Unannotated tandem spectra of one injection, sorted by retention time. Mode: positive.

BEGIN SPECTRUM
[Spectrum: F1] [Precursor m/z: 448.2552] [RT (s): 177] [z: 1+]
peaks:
> 97.0648 | 12
> 99.0687 | 12
> 101.0745 | 8
> 109.1504 | 12
> 111.1035 | 8
> 113.0344 | 11
> 115.1039 | 14
> 123.0830 | 13
> 125.0754 | 6
> 137.1113 | 8
> 141.0845 | 11
> 157.0525 | 12
> 165.1838 | 5
> 169.1507 | 25
> 183.1451 | 5
> 187.1159 | 6
> 204.1122 | 10
> 215.0880 | 6
> 301.1611 | 6
> 318.2238 | 29
> 371.2496 | 19
> 381.2982 | 10
> 395.2316 | 6
> 397.0985 | 5
> 413.1709 | 41
> 429.7927 | 15
> 431.2490 | 100
> 432.1759 | 7
END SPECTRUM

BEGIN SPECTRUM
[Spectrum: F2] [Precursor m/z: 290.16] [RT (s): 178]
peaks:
> 101.0597 | 8
> 109.0650 | 5
> 111.0440 | 6
> 113.0599 | 5
> 127.0756 | 22
> 139.1121 | 8
> 157.1223 | 4
> 167.1071 | 16
> 169.0863 | 100
> 185.1177 | 20
> 209.1181 | 5
> 227.1285 | 44
> 237.1129 | 9
> 255.1232 | 11
> 273.1339 | 23
> 290.1591 | 16
END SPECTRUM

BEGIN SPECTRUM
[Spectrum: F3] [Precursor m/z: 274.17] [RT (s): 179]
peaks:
> 98.9753 | 5
> 101.0597 | 11
> 109.0647 | 6
> 111.0441 | 9
> 111.0806 | 14
> 113.0598 | 28
> 169.1226 | 11
> 170.0023 | 5
> 183.1378 | 6
> 193.1227 | 48
> 203.1074 | 5
> 211.0966 | 5
> 211.1332 | 38
> 221.1176 | 40
> 239.0925 | 5
> 239.1282 | 100
> 257.1031 | 6
> 257.1391 | 36
END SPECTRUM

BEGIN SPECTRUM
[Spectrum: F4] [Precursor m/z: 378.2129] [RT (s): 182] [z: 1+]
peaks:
> 95.1294 | 8
> 97.1361 | 32
> 99.0099 | 59
> 101.0640 | 17
> 111.1035 | 14
> 113.0357 | 32
> 115.1195 | 30
> 123.0520 | 22
> 125.1336 | 9
> 137.0862 | 6
> 139.1011 | 7
> 141.0903 | 20
> 142.1244 | 7
> 155.1252 | 16
> 156.9947 | 41
> 191.2069 | 6
> 231.0210 | 7
> 248.1954 | 30
> 288.3175 | 6
> 318.2887 | 13
> 320.1339 | 6
> 332.3811 | 12
> 336.3156 | 9
> 342.2875 | 8
> 343.1792 | 25
> 360.2348 | 80
> 361.1043 | 81
> 378.2133 | 100
END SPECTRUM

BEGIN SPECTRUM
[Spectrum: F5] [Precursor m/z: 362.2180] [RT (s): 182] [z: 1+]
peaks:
> 97.0734 | 10
> 99.0509 | 22
> 101.0420 | 9
> 111.1091 | 8
> 113.0101 | 12
> 115.1166 | 6
> 123.0754 | 8
> 141.1072 | 7
> 157.1351 | 14
> 215.0850 | 5
> 232.1615 | 5
> 285.2747 | 5
> 327.0604 | 18
> 344.2662 | 25
> 345.2533 | 100
END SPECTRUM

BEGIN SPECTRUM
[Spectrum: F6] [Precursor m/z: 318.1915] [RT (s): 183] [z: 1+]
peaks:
> 97.0569 | 11
> 99.0198 | 19
> 101.0702 | 6
> 109.0617 | 5
> 113.0752 | 6
> 115.0380 | 5
> 125.0882 | 6
> 141.0580 | 4
> 155.0841 | 5
> 157.0649 | 34
> 169.0377 | 9
> 202.9841 | 5
> 243.1587 | 6
> 283.1671 | 9
> 300.1954 | 8
> 301.1389 | 100
END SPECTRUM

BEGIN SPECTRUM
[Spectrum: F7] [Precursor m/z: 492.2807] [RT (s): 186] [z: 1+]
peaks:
> 111.1042 | 12
> 113.0113 | 18
> 115.0889 | 15
> 122.9852 | 16
> 125.0988 | 11
> 131.0445 | 12
> 139.0457 | 12
> 141.0660 | 11
> 155.1160 | 13
> 157.0366 | 21
> 167.1101 | 11
> 169.1460 | 11
> 171.1206 | 14
> 179.1719 | 9
> 248.2469 | 10
> 304.2237 | 10
> 362.1970 | 59
> 415.2327 | 15
> 425.2447 | 11
> 432.3511 | 27
> 433.3701 | 9
> 439.3982 | 9
> 441.3138 | 11
> 456.0679 | 16
> 457.1617 | 54
> 473.5458 | 18
> 474.3520 | 80
> 475.2459 | 100
END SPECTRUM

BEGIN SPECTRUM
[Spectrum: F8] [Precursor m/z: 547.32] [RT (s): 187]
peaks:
> 123.0938 | 7
> 169.0927 | 8
> 181.1111 | 9
> 255.2075 | 8
> 269.1876 | 9
> 285.1764 | 7
> 327.2950 | 7
> 341.1393 | 10
> 357.3009 | 11
> 361.3172 | 9
> 373.3021 | 7
> 377.1639 | 9
> 415.2704 | 10
> 417.2066 | 43
> 431.2514 | 9
> 447.2926 | 8
> 449.2881 | 14
> 459.3840 | 19
> 470.5279 | 8
> 485.4969 | 8
> 487.3676 | 28
> 489.3204 | 25
> 501.4221 | 9
> 503.2147 | 14
> 510.9998 | 9
> 512.2844 | 35
> 529.2108 | 100
> 530.2458 | 66
END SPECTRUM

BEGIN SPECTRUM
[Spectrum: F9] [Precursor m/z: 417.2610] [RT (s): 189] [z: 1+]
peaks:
> 97.1319 | 4
> 99.1309 | 7
> 111.1146 | 5
> 113.0954 | 7
> 123.1024 | 7
> 157.0319 | 7
> 169.1497 | 7
> 341.2029 | 16
> 355.2140 | 4
> 358.2830 | 4
> 383.1619 | 30
> 400.3878 | 21
> 401.1756 | 100
END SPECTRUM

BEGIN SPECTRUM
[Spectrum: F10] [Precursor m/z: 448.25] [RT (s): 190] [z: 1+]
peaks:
> 97.0520 | 9
> 99.0721 | 14
> 101.1205 | 5
> 109.1145 | 9
> 111.0686 | 8
> 113.0330 | 10
> 115.0484 | 15
> 123.1250 | 9
> 125.1252 | 5
> 127.0081 | 7
> 139.0276 | 6
> 141.1562 | 9
> 157.0348 | 14
> 169.1167 | 19
> 204.1696 | 7
> 301.2073 | 7
> 318.1898 | 24
> 371.2472 | 14
> 381.2016 | 5
> 385.2938 | 6
> 388.2646 | 6
> 397.2296 | 6
> 412.4717 | 5
> 413.2756 | 31
> 429.3748 | 5
> 430.4167 | 27
> 431.2344 | 100
> 432.1738 | 7
END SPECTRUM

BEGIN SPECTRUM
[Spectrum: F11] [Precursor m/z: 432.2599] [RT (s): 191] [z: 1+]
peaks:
> 99.1086 | 5
> 113.0939 | 4
> 355.1767 | 4
> 381.3199 | 4
> 397.2781 | 10
> 414.3792 | 10
> 415.2551 | 100
END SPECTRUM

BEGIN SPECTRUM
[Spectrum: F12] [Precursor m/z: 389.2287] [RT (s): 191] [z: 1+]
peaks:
> 123.0992 | 4
> 251.3080 | 4
> 255.1997 | 4
> 257.1021 | 6
> 261.1049 | 5
> 289.2173 | 5
> 291.0377 | 6
> 315.2106 | 4
> 329.1904 | 15
> 343.2342 | 9
> 345.2476 | 4
> 353.2792 | 12
> 354.2268 | 8
> 371.2135 | 88
> 372.2062 | 86
> 389.2280 | 100
END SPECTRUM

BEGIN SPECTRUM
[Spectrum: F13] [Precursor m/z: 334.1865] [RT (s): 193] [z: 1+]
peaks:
> 97.1054 | 25
> 99.0100 | 13
> 101.0531 | 22
> 109.0710 | 13
> 113.1430 | 21
> 115.0832 | 20
> 123.0978 | 8
> 131.0726 | 9
> 135.1154 | 4
> 141.1496 | 12
> 149.1329 | 9
> 153.1043 | 5
> 155.1655 | 6
> 157.1404 | 19
> 167.1325 | 14
> 169.1447 | 34
> 171.0424 | 20
> 183.2011 | 5
> 204.1337 | 11
> 215.1055 | 20
> 257.0862 | 10
> 267.1349 | 4
> 271.1796 | 7
> 273.2849 | 5
> 298.1573 | 5
> 299.1840 | 17
> 316.3111 | 46
> 317.1710 | 100
END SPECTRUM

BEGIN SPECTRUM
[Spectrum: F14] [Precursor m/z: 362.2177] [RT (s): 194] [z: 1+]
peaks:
> 98.9750 | 20
> 101.0613 | 10
> 109.1470 | 5
> 111.1339 | 9
> 113.1110 | 13
> 115.1225 | 5
> 123.0560 | 7
> 157.1326 | 10
> 169.2043 | 4
> 191.1427 | 5
> 215.1039 | 6
> 232.2018 | 9
> 302.1801 | 9
> 327.2409 | 16
> 344.2229 | 27
> 345.1313 | 100
END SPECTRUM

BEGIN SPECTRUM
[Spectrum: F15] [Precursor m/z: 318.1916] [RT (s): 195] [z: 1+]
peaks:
> 95.0895 | 6
> 97.0735 | 14
> 99.0281 | 18
> 101.0589 | 8
> 109.0359 | 7
> 115.0414 | 6
> 123.0669 | 5
> 155.0956 | 5
> 157.0607 | 40
> 169.0411 | 11
> 243.0512 | 9
> 283.2091 | 9
> 300.3346 | 10
> 301.1582 | 100
END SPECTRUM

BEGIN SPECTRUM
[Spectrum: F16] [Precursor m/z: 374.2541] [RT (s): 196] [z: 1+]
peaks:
> 86.1142 | 19
> 99.0570 | 4
> 113.0204 | 10
> 146.1162 | 36
> 169.1062 | 7
> 297.1108 | 14
> 339.2610 | 17
> 356.0877 | 19
> 357.1324 | 100
END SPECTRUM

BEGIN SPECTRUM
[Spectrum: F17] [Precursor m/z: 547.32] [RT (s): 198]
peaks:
> 259.2368 | 9
> 303.2419 | 12
> 327.1970 | 8
> 343.3993 | 9
> 359.3019 | 11
> 375.3857 | 8
> 415.3088 | 9
> 417.3195 | 39
> 427.3740 | 9
> 443.2468 | 9
> 447.3600 | 9
> 449.2447 | 13
> 452.1769 | 10
> 459.3361 | 26
> 470.3780 | 11
> 472.3695 | 13
> 473.3621 | 12
> 485.3797 | 9
> 487.3135 | 39
> 489.3258 | 20
> 501.3210 | 14
> 503.4029 | 11
> 511.2932 | 17
> 512.2448 | 25
> 529.3826 | 100
> 530.2686 | 90
> 538.2786 | 24
> 538.9545 | 8
END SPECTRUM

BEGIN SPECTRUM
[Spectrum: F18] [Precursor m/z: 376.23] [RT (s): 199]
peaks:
> 97.0419 | 9
> 99.1256 | 35
> 111.0506 | 5
> 113.1061 | 8
> 115.1035 | 6
> 123.1489 | 7
> 157.0446 | 58
> 169.0466 | 8
> 171.0754 | 6
> 182.9947 | 6
> 299.2564 | 7
> 316.2429 | 6
> 340.3069 | 6
> 341.1635 | 41
> 358.2702 | 25
> 359.1716 | 100
END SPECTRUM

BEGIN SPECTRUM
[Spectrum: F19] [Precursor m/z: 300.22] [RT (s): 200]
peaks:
> 86.1015 | 88
> 199.0651 | 4
> 254.2642 | 8
> 258.3012 | 5
> 265.1250 | 5
> 282.1649 | 38
> 283.1203 | 100
END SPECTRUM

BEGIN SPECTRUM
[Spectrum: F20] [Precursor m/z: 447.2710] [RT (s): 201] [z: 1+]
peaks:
> 97.1196 | 10
> 109.1451 | 9
> 111.0692 | 6
> 113.1312 | 9
> 115.1254 | 11
> 123.0527 | 14
> 127.0593 | 7
> 139.0704 | 5
> 141.1628 | 9
> 157.0396 | 11
> 169.1322 | 19
> 171.1290 | 7
> 187.1056 | 5
> 204.1787 | 5
> 229.0934 | 5
> 318.2556 | 27
> 371.2282 | 17
> 385.3188 | 5
> 388.2811 | 6
> 395.2055 | 7
> 397.3427 | 4
> 403.4151 | 5
> 412.7500 | 6
> 413.3539 | 27
> 429.4982 | 6
> 430.5265 | 36
> 431.2808 | 100
> 432.1470 | 9
END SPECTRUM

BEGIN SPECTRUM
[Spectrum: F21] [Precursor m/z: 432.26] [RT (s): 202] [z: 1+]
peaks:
> 302.1816 | 4
> 355.2098 | 4
> 397.1358 | 13
> 414.2844 | 9
> 415.2095 | 100
END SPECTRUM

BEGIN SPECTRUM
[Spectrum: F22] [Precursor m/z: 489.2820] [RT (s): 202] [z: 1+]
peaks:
> 123.1219 | 10
> 255.2221 | 10
> 285.2651 | 7
> 299.2000 | 11
> 327.2556 | 7
> 329.3011 | 8
> 357.2390 | 7
> 359.2490 | 20
> 369.2342 | 7
> 385.3707 | 8
> 389.2486 | 9
> 391.1492 | 9
> 399.3210 | 9
> 401.3737 | 22
> 412.2977 | 10
> 415.3124 | 8
> 427.3955 | 8
> 429.1819 | 26
> 431.2848 | 15
> 443.4175 | 14
> 445.1464 | 15
> 453.3989 | 17
> 454.3221 | 21
> 471.2612 | 100
> 472.3213 | 69
> 477.9274 | 11
> 480.8478 | 91
> 483.7565 | 8
END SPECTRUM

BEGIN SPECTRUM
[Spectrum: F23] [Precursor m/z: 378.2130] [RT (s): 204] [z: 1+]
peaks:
> 85.1062 | 15
> 97.0844 | 45
> 99.0699 | 70
> 101.0589 | 32
> 109.0789 | 13
> 111.1253 | 29
> 113.1044 | 51
> 115.1454 | 40
> 123.0592 | 29
> 125.1351 | 18
> 139.1179 | 10
> 141.0097 | 19
> 153.0920 | 12
> 155.1573 | 9
> 157.0580 | 70
> 159.1948 | 14
> 195.1357 | 10
> 231.1288 | 10
> 248.1025 | 32
> 264.1360 | 11
> 287.1541 | 8
> 291.9866 | 8
> 315.2380 | 12
> 318.2131 | 21
> 342.0047 | 8
> 343.2166 | 29
> 360.2998 | 86
> 361.2078 | 100
END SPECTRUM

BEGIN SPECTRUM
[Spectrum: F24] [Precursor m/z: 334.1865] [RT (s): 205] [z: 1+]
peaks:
> 97.0670 | 29
> 99.0846 | 16
> 109.0702 | 7
> 111.1184 | 6
> 113.0748 | 15
> 115.0419 | 29
> 125.0807 | 5
> 127.1088 | 6
> 131.1281 | 5
> 139.0935 | 9
> 141.1064 | 6
> 149.0767 | 7
> 155.1593 | 7
> 157.1358 | 16
> 167.1526 | 13
> 169.1019 | 19
> 171.1928 | 29
> 185.1592 | 6
> 187.0980 | 8
> 204.2534 | 10
> 215.1615 | 14
> 229.1800 | 7
> 243.1459 | 10
> 257.3127 | 11
> 275.0439 | 6
> 299.2108 | 18
> 316.2202 | 41
> 317.2149 | 100
END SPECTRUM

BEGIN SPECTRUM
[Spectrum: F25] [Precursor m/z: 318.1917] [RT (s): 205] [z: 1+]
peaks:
> 97.1079 | 12
> 99.0400 | 18
> 101.0428 | 6
> 109.0814 | 5
> 115.1259 | 6
> 125.1531 | 4
> 157.0555 | 34
> 165.0439 | 5
> 169.1537 | 11
> 243.1916 | 7
> 283.1885 | 11
> 300.2890 | 12
> 301.1692 | 100
END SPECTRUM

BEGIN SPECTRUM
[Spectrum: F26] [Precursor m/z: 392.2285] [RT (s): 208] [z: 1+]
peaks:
> 99.1087 | 18
> 109.1256 | 7
> 115.1039 | 16
> 125.1638 | 7
> 127.1341 | 5
> 131.1698 | 6
> 139.1789 | 4
> 141.1464 | 8
> 149.0997 | 8
> 157.0958 | 30
> 167.1159 | 5
> 169.1214 | 8
> 171.1677 | 6
> 243.1953 | 4
> 262.1560 | 10
> 279.2653 | 5
> 280.2335 | 6
> 315.2561 | 8
> 329.2406 | 10
> 332.3840 | 12
> 333.3799 | 4
> 334.3579 | 4
> 341.2206 | 10
> 347.2496 | 4
> 357.0964 | 36
> 373.3448 | 8
> 374.3058 | 59
> 375.2343 | 100
END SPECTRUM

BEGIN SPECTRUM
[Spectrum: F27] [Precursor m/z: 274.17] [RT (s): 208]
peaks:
> 98.9753 | 11
> 101.0596 | 11
> 109.0651 | 6
> 111.0441 | 10
> 111.0805 | 16
> 113.0598 | 29
> 169.1226 | 13
> 170.0026 | 5
> 183.1382 | 7
> 193.1226 | 48
> 203.1064 | 5
> 211.1332 | 41
> 221.1174 | 38
> 239.1282 | 100
> 257.1022 | 5
> 257.1389 | 37
END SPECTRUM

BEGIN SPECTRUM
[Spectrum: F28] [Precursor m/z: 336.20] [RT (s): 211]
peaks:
> 97.1139 | 12
> 99.0697 | 6
> 101.1063 | 7
> 111.1257 | 7
> 115.0907 | 12
> 123.0446 | 8
> 130.9950 | 8
> 157.1521 | 7
> 159.1674 | 5
> 162.1747 | 5
> 185.1300 | 4
> 189.1337 | 5
> 204.0800 | 5
> 235.9598 | 4
> 248.1630 | 13
> 276.1630 | 10
> 278.1525 | 5
> 285.1768 | 5
> 290.0097 | 14
> 292.2599 | 5
> 300.2301 | 12
> 301.1594 | 9
> 308.1493 | 6
> 318.1988 | 100
> 319.1783 | 43
END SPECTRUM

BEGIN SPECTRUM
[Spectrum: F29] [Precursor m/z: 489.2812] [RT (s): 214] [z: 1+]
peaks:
> 123.1470 | 9
> 181.0957 | 6
> 225.0698 | 7
> 255.1732 | 11
> 269.2888 | 6
> 273.2372 | 7
> 283.1336 | 9
> 317.1727 | 6
> 327.2618 | 6
> 359.2575 | 14
> 369.2674 | 8
> 377.1715 | 7
> 389.2492 | 7
> 391.2761 | 9
> 401.3398 | 19
> 413.2804 | 9
> 415.2382 | 10
> 429.1118 | 16
> 431.2419 | 18
> 443.4474 | 9
> 445.4269 | 9
> 453.3985 | 14
> 454.3389 | 23
> 470.6919 | 11
> 471.3893 | 83
> 472.2660 | 62
> 477.9240 | 7
> 480.7869 | 100
END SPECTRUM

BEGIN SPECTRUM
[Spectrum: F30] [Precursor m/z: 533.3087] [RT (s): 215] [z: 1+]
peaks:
> 196.9587 | 6
> 305.1935 | 6
> 327.1932 | 6
> 343.2675 | 7
> 347.2510 | 7
> 360.2226 | 7
> 373.3571 | 6
> 375.2540 | 7
> 403.2919 | 18
> 417.2681 | 6
> 419.3331 | 6
> 433.3104 | 6
> 435.2352 | 9
> 439.1661 | 6
> 445.3527 | 17
> 457.3623 | 9
> 459.3578 | 10
> 471.4315 | 6
> 473.2569 | 25
> 475.2551 | 19
> 489.3746 | 6
> 497.2918 | 7
> 498.3701 | 27
> 515.2850 | 79
> 516.2947 | 47
> 521.8419 | 12
> 524.8677 | 100
> 527.4115 | 8
END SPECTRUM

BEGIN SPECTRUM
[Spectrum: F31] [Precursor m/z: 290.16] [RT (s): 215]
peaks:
> 101.0596 | 10
> 111.0440 | 5
> 127.0755 | 21
> 139.1118 | 8
> 167.1069 | 16
> 169.0862 | 100
> 185.1174 | 17
> 209.1177 | 4
> 227.1282 | 40
> 237.1128 | 9
> 255.1230 | 10
> 273.1337 | 25
> 290.1579 | 15
END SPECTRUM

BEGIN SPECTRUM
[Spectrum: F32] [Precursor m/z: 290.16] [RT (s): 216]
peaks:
> 169.0747 | 10
> 185.0367 | 4
> 227.1231 | 19
> 255.0268 | 5
> 273.1025 | 100
> 290.1608 | 5
END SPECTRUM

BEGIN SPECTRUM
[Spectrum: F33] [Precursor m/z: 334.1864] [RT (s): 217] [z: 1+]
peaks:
> 97.0369 | 43
> 99.0855 | 19
> 101.0998 | 33
> 111.1078 | 16
> 113.1050 | 25
> 115.0421 | 21
> 122.9745 | 17
> 131.0039 | 15
> 139.1463 | 10
> 141.1747 | 9
> 143.1725 | 8
> 149.1397 | 25
> 155.1015 | 15
> 157.1204 | 16
> 165.1484 | 8
> 167.1016 | 23
> 169.1731 | 45
> 171.0147 | 29
> 187.1000 | 13
> 215.1327 | 10
> 257.2322 | 8
> 272.2377 | 9
> 274.1117 | 14
> 288.3170 | 8
> 299.0922 | 22
> 306.1321 | 10
> 316.1942 | 56
> 317.1033 | 100
END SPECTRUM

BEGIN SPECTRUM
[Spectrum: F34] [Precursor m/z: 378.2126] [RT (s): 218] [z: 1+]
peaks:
> 97.0680 | 36
> 99.0576 | 52
> 101.0953 | 20
> 109.1369 | 9
> 111.1091 | 18
> 113.0154 | 28
> 115.0436 | 28
> 123.0125 | 24
> 125.0314 | 7
> 129.1550 | 7
> 139.1523 | 10
> 141.0135 | 12
> 157.0930 | 38
> 167.2113 | 9
> 171.2227 | 7
> 231.1300 | 12
> 248.1317 | 14
> 276.1584 | 7
> 290.2632 | 10
> 315.3217 | 10
> 318.2903 | 19
> 320.2587 | 10
> 327.2449 | 9
> 343.3510 | 18
> 359.3136 | 8
> 360.2472 | 69
> 361.1695 | 82
> 378.2093 | 100
END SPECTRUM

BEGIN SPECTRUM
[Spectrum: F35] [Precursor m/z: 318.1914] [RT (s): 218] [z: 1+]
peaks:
> 95.0869 | 5
> 97.0993 | 11
> 99.0466 | 20
> 109.1072 | 5
> 113.0426 | 10
> 115.1249 | 5
> 125.1295 | 5
> 141.0877 | 4
> 157.0509 | 32
> 169.0673 | 10
> 183.0999 | 4
> 203.1003 | 4
> 243.1257 | 7
> 283.1368 | 8
> 301.1843 | 100
> 318.1956 | 6
END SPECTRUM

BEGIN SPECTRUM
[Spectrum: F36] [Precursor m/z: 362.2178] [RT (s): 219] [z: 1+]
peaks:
> 97.0490 | 12
> 99.0369 | 14
> 100.9803 | 11
> 109.0285 | 7
> 111.1446 | 5
> 113.1232 | 12
> 115.1423 | 8
> 123.0307 | 8
> 137.0757 | 6
> 141.0515 | 8
> 157.1298 | 6
> 169.1176 | 5
> 181.0952 | 7
> 215.1193 | 5
> 232.2319 | 4
> 302.2415 | 9
> 327.2346 | 14
> 343.2616 | 5
> 344.1981 | 25
> 345.1469 | 100
> 362.2229 | 38
END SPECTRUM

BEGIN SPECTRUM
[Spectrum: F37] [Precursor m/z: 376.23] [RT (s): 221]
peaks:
> 97.0506 | 11
> 99.0389 | 38
> 109.0868 | 7
> 111.1240 | 6
> 113.0136 | 9
> 123.1093 | 6
> 139.1249 | 5
> 157.0356 | 50
> 169.1686 | 8
> 215.1343 | 5
> 299.2008 | 8
> 301.1700 | 5
> 316.1565 | 5
> 325.1312 | 4
> 341.1183 | 41
> 358.3922 | 30
> 359.1643 | 100
END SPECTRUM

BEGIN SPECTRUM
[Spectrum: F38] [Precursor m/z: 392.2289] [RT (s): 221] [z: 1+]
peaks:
> 97.0765 | 20
> 99.0523 | 26
> 101.0217 | 8
> 111.1367 | 16
> 113.0495 | 35
> 115.0567 | 17
> 123.1315 | 13
> 124.9997 | 9
> 131.0724 | 7
> 137.1401 | 7
> 141.1232 | 9
> 149.0168 | 10
> 153.1664 | 7
> 157.0599 | 20
> 169.1060 | 10
> 262.2495 | 7
> 315.2094 | 7
> 329.2598 | 8
> 332.2203 | 8
> 341.1233 | 9
> 346.2726 | 7
> 347.2227 | 7
> 356.3231 | 8
> 357.1882 | 36
> 373.4160 | 11
> 374.3022 | 70
> 375.1742 | 100
> 384.2600 | 7
END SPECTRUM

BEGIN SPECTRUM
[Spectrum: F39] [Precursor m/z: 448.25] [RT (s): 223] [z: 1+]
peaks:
> 97.0700 | 11
> 99.0753 | 13
> 109.0600 | 7
> 111.1531 | 8
> 113.0689 | 11
> 115.1272 | 12
> 123.1011 | 12
> 125.0832 | 7
> 127.0742 | 7
> 137.1511 | 6
> 141.0918 | 8
> 157.0995 | 16
> 169.0730 | 27
> 187.0709 | 5
> 204.1817 | 7
> 229.0883 | 5
> 243.0927 | 5
> 301.2013 | 5
> 318.1725 | 28
> 371.2869 | 13
> 381.2375 | 7
> 385.2699 | 6
> 388.1526 | 9
> 397.3432 | 5
> 413.2492 | 30
> 429.7318 | 9
> 431.0923 | 100
> 432.0574 | 7
END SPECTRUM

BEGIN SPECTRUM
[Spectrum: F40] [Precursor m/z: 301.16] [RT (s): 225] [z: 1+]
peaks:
> 113.0984 | 8
> 123.1055 | 7
> 137.1255 | 9
> 153.1332 | 8
> 163.0861 | 6
> 173.1258 | 5
> 177.1884 | 5
> 189.1972 | 4
> 191.2126 | 7
> 193.1776 | 4
> 195.1530 | 4
> 201.1205 | 8
> 205.0682 | 5
> 213.1474 | 13
> 223.2379 | 4
> 225.1959 | 6
> 227.2377 | 7
> 240.2421 | 58
> 241.1938 | 16
> 243.1129 | 11
> 255.1566 | 27
> 257.0836 | 5
> 258.0824 | 5
> 259.1884 | 11
> 265.1923 | 13
> 273.2246 | 13
> 283.1707 | 100
> 284.2324 | 49
END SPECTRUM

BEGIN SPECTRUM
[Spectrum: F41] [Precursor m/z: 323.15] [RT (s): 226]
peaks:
> 123.0840 | 10
> 137.1805 | 5
> 179.2269 | 8
> 193.0930 | 8
> 195.1613 | 5
> 207.2210 | 5
> 209.1158 | 16
> 223.1159 | 9
> 235.1423 | 12
> 251.2822 | 5
> 261.1824 | 6
> 263.1904 | 29
> 265.1465 | 14
> 277.2567 | 19
> 281.2366 | 7
> 287.2353 | 14
> 295.2427 | 4
> 304.2551 | 7
> 305.2346 | 100
END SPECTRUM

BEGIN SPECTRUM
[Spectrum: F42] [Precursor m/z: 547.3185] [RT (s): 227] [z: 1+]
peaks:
> 269.2229 | 7
> 329.1961 | 8
> 345.2451 | 7
> 357.1047 | 13
> 361.2943 | 14
> 373.0675 | 14
> 405.1186 | 7
> 417.1740 | 47
> 427.0482 | 13
> 433.2000 | 8
> 435.3287 | 7
> 449.1182 | 12
> 459.2912 | 26
> 471.2970 | 12
> 473.3062 | 13
> 485.4699 | 8
> 487.2135 | 41
> 489.2587 | 20
> 501.4166 | 7
> 511.3024 | 16
> 512.2573 | 34
> 515.2565 | 13
> 528.5218 | 15
> 529.3309 | 100
> 530.2714 | 87
> 535.4370 | 7
> 538.2350 | 9
> 538.8678 | 12
END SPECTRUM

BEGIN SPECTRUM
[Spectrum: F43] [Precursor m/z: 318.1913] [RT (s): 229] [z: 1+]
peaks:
> 97.0606 | 10
> 99.0092 | 14
> 101.1070 | 5
> 109.0489 | 5
> 113.0284 | 14
> 115.0725 | 5
> 155.0926 | 4
> 157.0532 | 28
> 165.1316 | 5
> 169.0874 | 5
> 243.1121 | 4
> 283.1672 | 7
> 300.3206 | 9
> 301.1227 | 100
END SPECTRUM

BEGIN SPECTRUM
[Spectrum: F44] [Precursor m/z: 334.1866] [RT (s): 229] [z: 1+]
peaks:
> 99.0720 | 12
> 109.0551 | 15
> 111.1489 | 10
> 113.0685 | 22
> 121.1393 | 5
> 125.1289 | 6
> 141.0653 | 7
> 149.1536 | 10
> 153.1508 | 7
> 155.0391 | 5
> 157.1627 | 21
> 167.1126 | 8
> 169.0909 | 28
> 171.1588 | 30
> 204.1547 | 6
> 215.2224 | 18
> 225.1411 | 4
> 246.2479 | 5
> 257.1720 | 5
> 259.2254 | 5
> 267.1968 | 5
> 274.2274 | 9
> 288.2206 | 6
> 298.2650 | 4
> 299.1755 | 20
> 306.2550 | 10
> 316.1834 | 41
> 317.1479 | 100
END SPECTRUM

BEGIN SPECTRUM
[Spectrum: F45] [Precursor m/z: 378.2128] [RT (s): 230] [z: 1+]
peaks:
> 95.1277 | 13
> 97.0743 | 46
> 98.9915 | 60
> 101.1161 | 35
> 109.1491 | 16
> 111.1475 | 25
> 113.1203 | 29
> 115.1460 | 43
> 123.0622 | 27
> 131.1359 | 8
> 137.1314 | 15
> 139.1468 | 6
> 141.1320 | 26
> 142.0800 | 12
> 157.0408 | 54
> 159.0781 | 9
> 169.1976 | 8
> 171.1988 | 10
> 191.2176 | 6
> 248.1410 | 28
> 287.3136 | 6
> 290.3419 | 8
> 315.1426 | 8
> 318.2723 | 14
> 343.2146 | 34
> 359.3994 | 23
> 360.3045 | 75
> 361.2182 | 100
END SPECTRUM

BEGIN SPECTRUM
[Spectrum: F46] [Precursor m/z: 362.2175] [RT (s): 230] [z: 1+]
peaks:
> 95.1278 | 7
> 97.0969 | 10
> 99.0940 | 23
> 101.0824 | 20
> 111.0427 | 9
> 113.1047 | 14
> 115.0471 | 8
> 123.1440 | 7
> 141.1381 | 8
> 157.1096 | 13
> 181.1736 | 6
> 215.2289 | 8
> 243.0795 | 5
> 295.2492 | 6
> 302.2280 | 5
> 317.2971 | 4
> 327.0983 | 17
> 344.3077 | 32
> 345.1948 | 100
END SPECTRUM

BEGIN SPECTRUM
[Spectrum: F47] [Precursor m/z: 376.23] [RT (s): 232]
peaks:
> 97.0735 | 13
> 98.9986 | 39
> 109.0968 | 4
> 111.0420 | 7
> 113.0668 | 9
> 115.0950 | 7
> 123.0877 | 6
> 141.1179 | 6
> 157.0167 | 54
> 169.0797 | 8
> 171.1370 | 5
> 299.1488 | 5
> 313.1156 | 6
> 316.1599 | 5
> 341.1821 | 37
> 357.3427 | 6
> 358.2604 | 16
> 359.1702 | 100
END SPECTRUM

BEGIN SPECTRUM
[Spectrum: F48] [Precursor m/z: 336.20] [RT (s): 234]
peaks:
> 99.0442 | 43
> 101.0601 | 46
> 115.0746 | 42
> 131.0706 | 39
> 138.0927 | 38
> 139.9045 | 29
> 149.1974 | 27
> 164.1063 | 35
> 174.8806 | 29
> 222.1496 | 47
> 230.9752 | 30
> 233.1084 | 33
> 248.0552 | 27
> 248.1331 | 31
> 318.2089 | 100
> 318.2497 | 54
> 327.7455 | 27
END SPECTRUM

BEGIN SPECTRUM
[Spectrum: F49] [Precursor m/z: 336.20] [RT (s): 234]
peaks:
> 99.0822 | 7
> 101.1202 | 14
> 115.1512 | 9
> 123.1550 | 16
> 141.1719 | 7
> 164.1725 | 5
> 222.1664 | 9
> 248.2748 | 15
> 273.2919 | 7
> 274.1222 | 4
> 276.1460 | 16
> 278.2510 | 12
> 285.1640 | 5
> 290.2217 | 4
> 300.2958 | 17
> 301.2541 | 10
> 308.2724 | 6
> 318.2660 | 100
> 319.2385 | 46
END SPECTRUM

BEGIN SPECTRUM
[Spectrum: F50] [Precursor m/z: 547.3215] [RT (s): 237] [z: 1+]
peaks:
> 177.1459 | 6
> 245.1146 | 10
> 249.1909 | 7
> 327.0123 | 6
> 329.1740 | 9
> 361.1732 | 8
> 374.1254 | 7
> 403.2531 | 7
> 415.2273 | 10
> 417.2207 | 38
> 433.2706 | 8
> 443.3371 | 6
> 447.1995 | 8
> 449.0470 | 9
> 459.2047 | 18
> 470.2179 | 6
> 471.4009 | 8
> 473.3225 | 8
> 485.3483 | 6
> 487.1611 | 26
> 489.2384 | 18
> 500.2961 | 6
> 501.2522 | 6
> 503.2789 | 13
> 511.3782 | 13
> 512.3711 | 21
> 529.1923 | 100
> 530.2586 | 56
END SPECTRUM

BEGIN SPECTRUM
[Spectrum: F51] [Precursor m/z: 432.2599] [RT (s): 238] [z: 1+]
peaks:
> 109.0447 | 4
> 303.1831 | 4
> 321.0401 | 5
> 333.2629 | 5
> 345.2217 | 9
> 373.2233 | 14
> 375.1718 | 8
> 382.2066 | 4
> 387.3040 | 5
> 389.2522 | 8
> 397.4391 | 9
> 398.2904 | 12
> 415.2291 | 78
> 416.2282 | 100
END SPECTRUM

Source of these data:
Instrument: LTQ Velos ETD
This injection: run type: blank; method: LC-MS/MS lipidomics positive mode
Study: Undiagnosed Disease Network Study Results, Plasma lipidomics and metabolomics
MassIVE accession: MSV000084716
